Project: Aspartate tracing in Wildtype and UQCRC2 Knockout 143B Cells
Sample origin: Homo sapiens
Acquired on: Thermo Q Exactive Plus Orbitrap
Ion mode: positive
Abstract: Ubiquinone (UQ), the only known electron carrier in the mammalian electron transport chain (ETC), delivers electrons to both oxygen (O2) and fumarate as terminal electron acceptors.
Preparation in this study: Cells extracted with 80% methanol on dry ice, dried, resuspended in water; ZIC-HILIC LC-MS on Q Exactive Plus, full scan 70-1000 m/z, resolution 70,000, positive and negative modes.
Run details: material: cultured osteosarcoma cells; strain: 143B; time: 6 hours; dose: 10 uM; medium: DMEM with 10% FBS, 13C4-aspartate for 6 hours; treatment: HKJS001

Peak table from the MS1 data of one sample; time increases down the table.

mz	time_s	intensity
260.053	563	6.0e4
142.134	563	4.2e4
126.128	563	3.8e4
121.029	563	3.7e4
141.102	563	3.1e4
262.103	564	1.1e5
259.128	564	6.4e4
259.092	564	3.9e4
213.123	564	3.6e4
122.097	564	3.0e4
164.115	564	3.0e4
352.305	564	3.0e4
117.960	566	5.4e4
176.961	566	5.3e4
89.073	566	5.2e4
442.184	566	4.4e4
201.112	566	4.0e4
209.154	566	3.0e4
270.242	566	2.8e4
183.186	567	1.3e5
275.171	567	8.9e4
171.157	567	6.1e4
141.051	567	4.6e4
169.058	567	4.2e4
181.031	567	3.8e4
347.167	567	3.7e4
303.177	567	3.3e4
376.052	567	3.1e4
149.026	567	2.7e4
124.041	569	1.2e5
241.031	569	1.1e5
365.104	569	1.0e5
262.151	569	1.0e5
299.121	569	7.3e4
268.139	569	4.9e4
265.079	569	4.0e4
304.190	569	4.0e4
140.070	569	3.5e4
346.046	570	1.3e5
204.134	570	7.3e4
